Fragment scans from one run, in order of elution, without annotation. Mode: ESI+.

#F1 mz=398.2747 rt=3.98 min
{398.275: 1000, 103.074: 291, 147.103: 217, 87.042: 109, 104.077: 106, 148.108: 76, 175.075: 74, 343.264: 71, 95.051: 70, 247.144: 64, 161.116: 63, 279.186: 60, 191.126: 59, 305.152: 58}

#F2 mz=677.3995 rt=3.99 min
{133.087: 1000, 283.174: 595, 153.058: 542, 479.256: 488, 89.061: 463, 221.134: 442, 201.111: 438, 265.178: 438, 109.032: 430, 419.228: 421, 461.238: 421, 652.880: 421, 215.128: 417, 437.229: 409}

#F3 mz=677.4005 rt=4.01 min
{677.401: 1000, 133.085: 789, 201.112: 736, 675.281: 645, 239.151: 605, 153.055: 603, 89.059: 578, 177.112: 558, 245.136: 522, 289.165: 475, 652.868: 442, 256.176: 439, 417.207: 439, 195.123: 395}

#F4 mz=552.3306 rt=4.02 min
{215.127: 1000, 285.130: 814, 283.175: 700, 321.192: 520, 435.224: 492, 133.087: 483, 168.122: 443, 197.080: 403, 239.148: 393, 195.122: 334, 426.271: 322, 321.118: 319, 217.106: 306, 177.116: 303}

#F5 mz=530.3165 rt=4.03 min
{215.126: 1000, 109.028: 293, 151.093: 269, 303.180: 217, 171.063: 197, 195.124: 197, 153.053: 196, 89.058: 184, 365.211: 179, 300.196: 162, 496.783: 162, 283.176: 157, 256.169: 156, 143.069: 151}

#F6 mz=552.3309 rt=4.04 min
{215.126: 1000, 133.086: 921, 435.217: 624, 109.027: 606, 300.199: 521, 195.122: 509, 153.055: 506, 197.078: 488, 303.183: 470, 391.200: 470, 155.065: 448, 371.226: 430, 527.799: 430, 217.105: 427}

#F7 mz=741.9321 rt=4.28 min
{215.132: 1000, 283.172: 897, 221.138: 763, 195.128: 718, 201.112: 692, 184.075: 680, 696.371: 660, 323.095: 635, 109.027: 628, 261.131: 628, 699.379: 628, 433.283: 603, 239.147: 590, 417.207: 577}

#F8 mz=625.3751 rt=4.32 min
{109.028: 1000, 437.235: 755, 131.071: 742, 177.113: 710, 329.156: 686, 461.242: 610, 133.087: 604, 229.144: 585, 197.083: 541, 477.231: 465, 201.110: 453, 265.145: 453, 337.102: 453, 155.077: 447}

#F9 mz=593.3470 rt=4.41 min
{177.111: 1000, 283.174: 919, 243.156: 911, 133.083: 863, 388.255: 758, 140.071: 661, 437.235: 661, 155.100: 653, 195.121: 653, 249.141: 597, 215.134: 581, 296.186: 581, 107.054: 573, 89.056: 564}

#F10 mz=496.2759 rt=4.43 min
{263.147: 1000, 157.087: 971, 201.111: 681, 129.090: 623, 155.068: 579, 479.246: 515, 111.043: 510, 496.273: 471, 293.185: 412, 494.266: 407, 239.125: 397, 377.216: 373, 401.275: 353, 330.186: 343}

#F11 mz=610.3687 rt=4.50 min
{155.104: 1000, 89.058: 775, 177.109: 742, 406.051: 742, 393.212: 592, 124.084: 585, 102.066: 578, 195.134: 558, 166.067: 538, 233.785: 517, 416.773: 517, 433.251: 497, 572.687: 497, 90.063: 490}

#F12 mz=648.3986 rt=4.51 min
{133.083: 1000, 239.153: 612, 344.228: 481, 391.193: 481, 648.405: 481, 537.987: 448, 608.849: 426, 283.174: 415, 177.112: 410, 593.311: 404, 351.221: 399, 366.269: 399, 132.113: 394, 153.054: 394}

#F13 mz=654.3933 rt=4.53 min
{133.089: 1000, 87.042: 824, 654.395: 575, 291.192: 569, 618.338: 542, 221.140: 529, 231.269: 503, 211.078: 497, 290.162: 458, 489.251: 458, 95.049: 451, 623.316: 451, 547.569: 438, 453.256: 431}

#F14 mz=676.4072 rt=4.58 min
{221.139: 1000, 133.085: 692, 523.266: 677, 309.141: 639, 153.059: 594, 293.214: 549, 153.101: 542, 87.046: 534, 115.077: 534, 592.846: 534, 361.189: 526, 110.028: 511, 375.114: 511, 522.251: 511}

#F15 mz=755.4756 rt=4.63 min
{753.413: 1000, 755.468: 737, 393.235: 728, 523.269: 710, 109.028: 667, 395.153: 667, 213.163: 623, 239.158: 623, 245.154: 605, 499.032: 597, 89.061: 588, 177.114: 588, 215.128: 588, 120.082: 579}

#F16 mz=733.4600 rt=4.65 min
{143.108: 1000, 133.085: 931, 153.053: 878, 177.111: 863, 567.299: 794, 655.342: 786, 344.221: 733, 419.219: 649, 423.254: 641, 573.191: 641, 107.046: 634, 344.247: 595, 109.067: 588, 283.164: 580}

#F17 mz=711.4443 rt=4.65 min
{388.257: 1000, 133.089: 973, 239.162: 908, 568.310: 853, 443.733: 716, 112.092: 697, 549.273: 679, 402.741: 670, 263.116: 661, 378.239: 651, 418.263: 642, 408.093: 633, 153.054: 624, 403.212: 624}

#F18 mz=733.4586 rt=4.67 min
{89.059: 1000, 199.135: 544, 227.214: 478, 168.110: 450, 316.203: 450, 439.167: 450, 139.075: 444, 495.260: 422, 261.127: 395, 133.088: 383, 546.341: 383, 109.030: 378, 327.206: 378, 119.067: 372}

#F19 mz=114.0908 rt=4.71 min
{114.089: 1000, 84.686: 259, 100.641: 224}

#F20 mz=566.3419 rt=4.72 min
{243.160: 1000, 563.344: 772, 195.118: 661, 133.083: 591, 365.277: 526, 124.084: 521, 435.227: 497, 546.301: 450, 362.270: 421, 488.282: 409, 338.192: 404, 99.075: 398, 445.766: 392, 550.639: 392}

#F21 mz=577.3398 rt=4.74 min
{365.279: 1000, 239.143: 776, 240.233: 627, 241.118: 567, 347.179: 560, 522.358: 545, 421.167: 470, 153.064: 463, 229.139: 455, 217.102: 448, 481.261: 448, 563.344: 433, 177.088: 425, 290.226: 425}

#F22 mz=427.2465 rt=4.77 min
{381.245: 1000, 427.245: 917, 393.270: 667, 130.094: 642, 201.116: 608, 363.251: 600, 223.145: 583, 297.193: 558, 317.225: 550, 270.239: 533, 301.102: 525, 195.120: 517, 417.792: 517, 425.267: 517}

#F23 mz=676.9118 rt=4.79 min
{243.157: 1000, 109.026: 702, 365.280: 690, 133.085: 641, 371.217: 641, 89.057: 552, 217.110: 530, 417.207: 520, 612.331: 514, 361.684: 475, 523.278: 453, 125.062: 425, 675.360: 409, 153.054: 398}

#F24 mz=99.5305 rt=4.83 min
{99.529: 1000, 97.028: 377, 83.398: 31}

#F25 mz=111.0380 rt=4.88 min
{98.508: 1000, 90.524: 688, 99.014: 483, 104.824: 459, 79.016: 406, 107.513: 376, 98.530: 371, 99.531: 365, 98.576: 59}

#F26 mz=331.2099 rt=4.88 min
{149.061: 1000, 189.112: 726, 279.195: 388, 97.103: 365, 143.108: 300, 203.077: 255, 215.106: 232, 307.225: 228, 315.133: 228, 106.040: 224, 190.112: 221, 93.067: 217, 277.209: 213, 239.205: 209}

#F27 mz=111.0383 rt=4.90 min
{102.030: 1000, 79.016: 881, 84.921: 671, 88.023: 645, 74.973: 500, 91.024: 316, 98.979: 303}

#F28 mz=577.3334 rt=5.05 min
{577.338: 1000, 575.326: 582, 502.306: 566, 548.654: 558, 566.349: 527, 107.052: 520, 207.186: 512, 353.026: 504, 153.059: 496, 390.772: 481, 196.124: 473, 455.260: 473, 102.064: 465, 240.144: 465}

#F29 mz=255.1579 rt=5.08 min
{227.128: 1000, 163.115: 489, 149.062: 474, 229.136: 466, 181.121: 451, 178.055: 428, 139.075: 421, 226.253: 421, 135.116: 414, 221.110: 414, 137.178: 406, 239.147: 406, 210.123: 376, 228.135: 376}

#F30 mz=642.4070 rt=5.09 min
{283.264: 1000, 247.239: 562, 546.351: 506, 212.131: 500, 326.117: 444, 629.255: 438, 173.098: 431, 153.054: 419, 449.299: 419, 151.074: 406, 170.124: 406, 213.111: 406, 182.080: 400, 177.109: 394}

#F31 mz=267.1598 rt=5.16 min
{267.163: 1000, 177.168: 596, 121.106: 578, 243.076: 560, 236.110: 523, 132.985: 514, 137.095: 514, 226.038: 495, 113.968: 413, 191.172: 395, 178.039: 358, 251.135: 284}

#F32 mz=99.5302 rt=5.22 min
{79.016: 1000, 93.870: 516, 97.027: 516, 88.019: 461, 81.997: 377, 76.098: 46}

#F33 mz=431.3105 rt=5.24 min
{254.248: 1000, 255.252: 310, 297.137: 177, 133.065: 138, 312.246: 95, 328.127: 84, 113.094: 75, 254.280: 73, 133.086: 72, 257.255: 70, 422.748: 70, 123.083: 67, 139.073: 65, 182.158: 63}

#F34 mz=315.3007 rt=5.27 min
{254.250: 1000, 255.246: 868, 315.298: 845, 149.056: 798, 147.967: 512, 233.071: 512, 299.205: 512, 97.066: 504, 88.075: 496, 123.125: 496, 164.814: 481, 113.058: 450, 197.161: 450, 281.048: 442}

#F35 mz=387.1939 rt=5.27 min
{331.133: 1000, 175.012: 791, 325.185: 645, 273.191: 600, 276.980: 600, 339.202: 591, 385.329: 573, 181.121: 563, 185.124: 536, 206.903: 536, 332.133: 491, 351.306: 491, 351.209: 482, 112.085: 436}

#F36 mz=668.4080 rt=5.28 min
{133.084: 1000, 239.148: 790, 623.291: 689, 618.867: 647, 91.110: 588, 179.067: 571, 211.107: 546, 249.151: 546, 207.092: 529, 666.390: 529, 344.237: 521, 408.455: 521, 257.019: 513, 215.182: 504}

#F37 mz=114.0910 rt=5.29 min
{114.090: 1000, 113.020: 272, 114.117: 262}

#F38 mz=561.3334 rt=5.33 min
{561.335: 1000, 559.331: 983, 301.182: 771, 230.248: 644, 279.214: 610, 327.204: 602, 163.109: 593, 291.253: 593, 151.113: 534, 228.132: 534, 187.098: 525, 278.869: 525, 100.986: 517, 215.144: 517}

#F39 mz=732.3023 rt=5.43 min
{177.054: 1000, 327.153: 663, 729.406: 403, 177.111: 313, 132.056: 309, 127.037: 280, 188.103: 280, 349.178: 280, 660.405: 276, 358.241: 271, 189.109: 268, 323.249: 268, 409.190: 263, 153.084: 259}

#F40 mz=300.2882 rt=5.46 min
{268.265: 1000, 281.217: 815, 300.284: 573, 240.236: 458, 283.168: 376, 264.272: 363, 241.229: 344, 282.903: 338, 281.904: 331, 263.242: 299, 269.266: 299, 276.259: 255, 141.092: 248, 283.268: 248}

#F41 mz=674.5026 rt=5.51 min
{140.067: 1000, 393.212: 748, 337.107: 630, 560.648: 622, 657.466: 580, 566.358: 563, 95.080: 546, 255.245: 529, 115.070: 521, 89.059: 513, 195.123: 513, 239.140: 513, 464.759: 504, 654.609: 504}

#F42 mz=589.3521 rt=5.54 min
{289.143: 1000, 306.172: 743, 551.362: 625, 287.186: 576, 173.119: 521, 339.209: 507, 437.233: 479, 555.215: 444, 284.155: 438, 299.191: 410, 101.060: 389, 133.083: 389, 144.929: 389, 109.027: 382}

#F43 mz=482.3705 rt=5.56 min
{465.344: 1000, 157.122: 724, 482.376: 631, 109.104: 489, 249.110: 489, 173.134: 475, 82.062: 454, 175.133: 454, 190.118: 454, 339.191: 454, 142.090: 418, 197.077: 418, 215.164: 418, 215.194: 418}

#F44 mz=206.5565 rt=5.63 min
{105.033: 1000, 160.988: 485, 197.013: 469, 189.168: 269}

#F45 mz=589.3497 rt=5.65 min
{289.145: 1000, 120.955: 670, 306.164: 490, 211.130: 400, 311.134: 385, 190.951: 375, 177.117: 370, 233.159: 345, 153.059: 330, 587.329: 320, 151.098: 310, 161.096: 305, 256.176: 305, 307.143: 305}

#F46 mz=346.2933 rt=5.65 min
{185.131: 1000, 226.219: 905, 311.221: 567, 129.055: 551, 203.121: 551, 109.100: 480, 189.109: 480, 95.084: 472, 314.212: 472, 237.222: 465, 122.101: 457, 147.882: 457, 97.060: 449, 313.241: 425}

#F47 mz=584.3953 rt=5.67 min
{284.188: 1000, 133.089: 865, 393.208: 837, 179.106: 617, 225.187: 589, 479.262: 560, 524.302: 532, 160.076: 518, 153.065: 482, 515.481: 482, 222.152: 475, 89.063: 447, 212.131: 447, 409.721: 440}

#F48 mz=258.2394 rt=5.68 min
{258.243: 1000, 76.073: 312, 239.156: 308, 95.082: 250, 189.116: 250, 201.001: 219, 199.021: 196, 240.233: 196, 239.232: 170, 181.161: 152, 241.210: 147, 199.080: 107, 241.133: 76}

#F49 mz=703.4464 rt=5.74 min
{327.200: 1000, 700.395: 831, 133.088: 737, 283.211: 729, 371.228: 720, 183.074: 678, 245.054: 678, 701.375: 678, 174.090: 627, 374.182: 610, 692.630: 593, 276.176: 568, 149.132: 559, 393.302: 551}

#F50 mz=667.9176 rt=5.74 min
{665.386: 1000, 225.184: 841, 177.122: 697, 442.239: 621, 394.221: 583, 516.813: 545, 573.390: 545, 621.238: 515, 261.142: 508, 665.702: 508, 538.992: 500, 245.125: 492, 405.226: 492, 154.079: 470}

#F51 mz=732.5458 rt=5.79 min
{133.087: 1000, 117.092: 742, 732.555: 669, 163.144: 490, 256.175: 483, 394.233: 483, 123.085: 470, 157.127: 444, 651.373: 430, 163.077: 424, 233.147: 424, 261.134: 417, 209.153: 411, 349.182: 411}

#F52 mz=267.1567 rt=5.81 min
{267.157: 1000, 224.919: 332, 97.107: 327, 250.933: 302, 125.060: 276, 234.993: 271, 200.975: 266, 231.217: 266, 129.051: 261, 208.080: 261, 179.144: 246, 209.116: 206, 231.099: 196, 232.892: 171}

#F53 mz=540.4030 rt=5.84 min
{523.381: 1000, 157.123: 895, 149.135: 799, 124.081: 677, 183.147: 677, 288.096: 637, 221.139: 589, 328.210: 564, 501.170: 564, 277.178: 548, 229.208: 540, 500.788: 524, 538.291: 524, 241.105: 508}

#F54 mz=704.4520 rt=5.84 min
{383.698: 1000, 655.351: 680, 258.027: 656, 393.203: 623, 684.722: 623, 280.887: 549, 666.426: 549, 113.055: 541, 165.095: 524, 701.453: 517, 585.372: 508, 330.157: 500, 332.111: 500, 661.350: 500}

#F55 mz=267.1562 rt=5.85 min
{267.160: 1000, 94.892: 490, 82.948: 483, 236.097: 416, 251.204: 409, 251.157: 383, 105.068: 362, 196.062: 315, 245.135: 315, 147.115: 269, 191.141: 262, 158.105: 255, 177.122: 60, 184.913: 40}

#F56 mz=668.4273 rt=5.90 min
{133.084: 1000, 227.199: 766, 284.129: 709, 285.128: 693, 393.215: 686, 283.176: 669, 305.150: 589, 618.387: 581, 212.153: 573, 442.206: 557, 87.042: 548, 95.086: 548, 372.236: 516, 640.355: 508}

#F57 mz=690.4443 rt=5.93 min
{133.087: 1000, 217.108: 870, 432.282: 809, 124.077: 687, 271.070: 617, 283.171: 609, 665.934: 609, 245.147: 591, 357.218: 591, 195.126: 565, 176.103: 557, 197.071: 557, 421.220: 557, 393.204: 548}

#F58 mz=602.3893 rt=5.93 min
{227.199: 1000, 437.233: 905, 331.183: 803, 154.057: 767, 361.191: 745, 153.053: 671, 568.306: 657, 294.207: 613, 265.142: 599, 305.159: 547, 149.060: 533, 335.886: 533, 347.177: 533, 225.193: 525}

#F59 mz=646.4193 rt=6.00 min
{253.213: 1000, 227.198: 755, 239.149: 444, 153.055: 419, 305.155: 404, 646.411: 348, 391.192: 307, 217.099: 304, 388.258: 298, 283.179: 264, 254.211: 255, 307.263: 242, 154.097: 239, 591.327: 236}

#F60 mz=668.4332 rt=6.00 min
{227.202: 1000, 655.365: 584, 133.087: 388, 355.155: 316, 226.222: 288, 611.333: 288, 567.660: 284, 237.168: 272, 105.074: 268, 211.148: 268, 368.269: 256, 549.436: 256, 436.223: 252, 573.843: 252}

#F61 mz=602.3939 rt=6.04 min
{227.204: 1000, 133.086: 960, 239.152: 816, 436.229: 800, 217.108: 776, 241.110: 768, 350.182: 640, 399.222: 632, 485.288: 632, 221.140: 624, 578.391: 600, 243.129: 552, 180.077: 544, 137.097: 528}

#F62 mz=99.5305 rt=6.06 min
{79.016: 1000, 88.023: 1000, 88.077: 214}

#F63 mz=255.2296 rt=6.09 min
{239.146: 1000, 163.070: 758, 107.087: 642, 195.142: 610, 111.111: 600, 235.048: 589, 136.114: 579, 237.223: 568, 242.162: 568, 133.086: 558, 219.213: 547, 167.147: 526, 179.187: 484, 135.116: 474}

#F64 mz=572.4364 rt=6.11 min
{133.085: 1000, 239.147: 718, 572.439: 655, 365.133: 626, 518.918: 621, 253.216: 535, 89.058: 483, 521.357: 466, 241.217: 437, 273.270: 437, 125.096: 414, 135.045: 408, 187.101: 396, 209.151: 396}

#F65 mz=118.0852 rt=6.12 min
{118.085: 1000, 100.026: 119}

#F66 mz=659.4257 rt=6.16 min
{217.099: 1000, 659.420: 980, 177.112: 967, 479.243: 941, 300.209: 895, 393.204: 842, 523.273: 790, 209.189: 770, 253.221: 730, 349.176: 724, 483.261: 710, 153.051: 704, 212.147: 665, 388.241: 605}

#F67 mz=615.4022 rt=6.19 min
{253.215: 1000, 241.214: 788, 283.175: 667, 393.213: 504, 376.311: 402, 239.152: 398, 217.106: 394, 305.162: 390, 261.126: 383, 133.084: 333, 567.322: 330, 425.287: 326, 479.249: 326, 134.092: 303}

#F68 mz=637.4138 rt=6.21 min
{253.216: 1000, 469.317: 779, 133.086: 702, 612.890: 637, 254.223: 557, 241.215: 550, 393.202: 508, 256.172: 485, 349.182: 481, 327.205: 427, 239.151: 424, 212.148: 412, 300.203: 408, 391.191: 408}

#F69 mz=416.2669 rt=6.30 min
{319.284: 1000, 320.288: 204, 151.095: 200, 133.086: 112, 336.314: 105, 89.056: 65, 337.312: 48, 143.123: 31, 141.049: 31}

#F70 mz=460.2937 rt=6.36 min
{363.311: 1000, 364.314: 338, 133.084: 198, 380.337: 182, 195.122: 155, 177.112: 44, 381.337: 39, 365.323: 38, 151.094: 37, 89.060: 36, 134.086: 34, 99.115: 33}

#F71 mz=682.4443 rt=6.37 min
{365.134: 1000, 133.086: 963, 255.230: 735, 437.243: 434, 177.109: 430, 363.244: 339, 175.102: 326, 133.056: 318, 567.309: 314, 545.283: 310, 253.210: 306, 151.076: 298, 256.235: 298, 285.134: 298}

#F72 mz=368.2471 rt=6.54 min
{107.068: 1000, 349.299: 852, 323.180: 769, 135.119: 694, 282.994: 528, 159.077: 472, 289.275: 463, 125.078: 444, 219.146: 435, 259.165: 435, 349.182: 426, 187.031: 380, 195.120: 352, 349.921: 333}

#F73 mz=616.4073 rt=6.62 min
{255.231: 1000, 133.085: 381, 437.234: 240, 89.058: 223, 195.122: 211, 391.198: 206, 177.112: 174, 87.042: 153, 466.378: 151, 153.053: 149, 239.147: 149, 283.173: 144, 349.179: 139, 611.329: 133}

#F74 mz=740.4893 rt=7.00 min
{283.263: 1000, 740.485: 770, 153.054: 619, 133.084: 545, 393.211: 526, 349.184: 460, 481.254: 401, 283.177: 345, 373.188: 323, 371.228: 320, 281.248: 303, 125.064: 301, 655.356: 289, 740.492: 279}

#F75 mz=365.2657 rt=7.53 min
{365.263: 1000, 347.271: 519, 348.235: 319, 325.181: 296, 151.099: 254, 353.228: 246, 346.007: 219, 348.317: 200, 363.289: 200, 265.159: 196, 299.201: 192, 199.131: 188, 234.993: 150, 133.086: 138}

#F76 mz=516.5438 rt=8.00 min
{133.131: 1000, 395.363: 815, 392.883: 743, 384.368: 720, 89.091: 667, 384.862: 660, 221.211: 605, 395.868: 575, 393.386: 572, 516.539: 385, 195.190: 335, 265.258: 330, 385.365: 315, 507.526: 285}

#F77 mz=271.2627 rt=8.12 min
{85.098: 1000, 109.104: 533, 202.871: 459, 141.127: 444, 205.193: 415, 184.884: 400, 103.073: 355, 255.231: 341, 265.129: 333, 117.088: 326, 209.200: 207, 125.142: 119}

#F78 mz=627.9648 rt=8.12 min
{233.178: 1000, 117.090: 961, 447.286: 762, 297.275: 731, 157.102: 662, 519.352: 662, 119.114: 562, 243.172: 539, 302.232: 523, 523.406: 523, 328.750: 508, 409.295: 508, 299.724: 500, 331.210: 500}

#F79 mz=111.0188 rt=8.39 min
{100.016: 1000, 97.009: 812, 88.004: 776, 95.931: 71}

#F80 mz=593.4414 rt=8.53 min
{585.424: 1000, 584.922: 948, 133.085: 928, 593.441: 866, 188.109: 572, 305.232: 433, 88.097: 402, 198.237: 387, 113.058: 371, 125.064: 371, 342.755: 371, 461.286: 371, 591.429: 371, 287.178: 366}

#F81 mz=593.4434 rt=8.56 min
{585.421: 1000, 593.442: 688, 177.112: 599, 178.143: 503, 585.931: 473, 587.366: 455, 115.075: 443, 254.150: 443, 141.168: 437, 587.897: 407, 111.069: 401, 171.064: 395, 377.811: 383, 562.924: 383}

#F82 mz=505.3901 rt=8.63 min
{133.087: 1000, 221.139: 869, 496.877: 690, 199.128: 440, 382.205: 405, 362.724: 399, 497.369: 399, 351.198: 393, 500.361: 387, 169.160: 375, 380.772: 375, 476.263: 357, 93.071: 351, 89.055: 345}

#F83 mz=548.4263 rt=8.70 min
{115.112: 1000, 214.155: 630, 539.915: 567, 117.091: 516, 173.153: 484, 243.177: 462, 269.720: 395, 299.242: 382, 540.416: 334, 548.426: 315, 440.369: 271, 175.131: 268, 81.030: 261, 328.268: 239}

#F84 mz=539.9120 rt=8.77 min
{214.155: 1000, 115.112: 694, 405.317: 647, 231.199: 613, 173.153: 572, 117.083: 520, 232.196: 491, 415.812: 387, 185.130: 376, 452.952: 376, 347.292: 370, 177.117: 364, 287.180: 364, 340.845: 364}

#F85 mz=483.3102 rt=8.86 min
{483.309: 1000, 289.282: 349, 290.155: 349, 204.147: 339, 224.895: 339, 296.101: 318, 314.851: 318, 319.229: 302, 441.274: 302, 479.258: 286, 481.273: 286, 185.189: 281, 346.812: 281, 98.091: 276}

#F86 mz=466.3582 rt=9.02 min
{149.058: 1000, 283.262: 747, 269.250: 479, 163.074: 390, 268.162: 255, 150.060: 245, 164.079: 202, 179.147: 202, 110.105: 194, 284.268: 185, 210.115: 167, 165.972: 159, 299.859: 156, 372.801: 156}

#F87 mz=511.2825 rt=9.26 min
{142.938: 1000, 160.949: 281, 511.282: 168, 226.945: 151, 144.935: 146, 236.244: 103, 310.037: 94, 206.917: 86, 80.949: 84, 466.811: 84, 306.895: 79, 90.973: 77, 216.915: 77, 288.877: 77}

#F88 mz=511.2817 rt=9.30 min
{142.938: 1000, 511.277: 161, 160.949: 120, 144.937: 83, 135.118: 57, 158.964: 54, 204.980: 54, 465.372: 54, 162.903: 51, 381.781: 47, 319.786: 47, 119.086: 46, 107.083: 44, 275.899: 41}

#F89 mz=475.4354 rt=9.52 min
{475.433: 1000, 117.090: 539, 283.300: 514, 341.340: 465, 113.134: 292, 139.148: 292, 83.087: 284, 99.080: 268, 127.154: 263, 116.049: 255, 158.967: 255, 283.339: 255, 169.198: 251, 193.140: 251}

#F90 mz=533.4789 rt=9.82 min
{226.950: 1000, 283.300: 610, 530.412: 390, 533.481: 390, 341.333: 373, 115.079: 368, 99.113: 294, 284.811: 290, 135.103: 272, 175.132: 272, 249.308: 272, 97.103: 263, 226.218: 259, 362.933: 259}

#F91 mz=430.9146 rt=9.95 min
{226.948: 1000, 158.960: 673, 312.818: 337, 177.120: 322, 293.034: 311, 429.399: 275, 362.910: 240, 90.979: 235, 257.871: 224, 412.801: 224, 294.942: 219, 372.232: 219, 382.854: 219, 405.335: 209}

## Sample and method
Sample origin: Homo sapiens
Mass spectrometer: maXis
Study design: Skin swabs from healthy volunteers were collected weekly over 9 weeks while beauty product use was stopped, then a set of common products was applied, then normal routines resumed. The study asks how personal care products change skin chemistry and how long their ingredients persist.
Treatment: personal products resumed
Clinical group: healthy
Time: week 9
Material: skin swab, Face
Method: C18 positive ESI, maXis Q-TOF
Study: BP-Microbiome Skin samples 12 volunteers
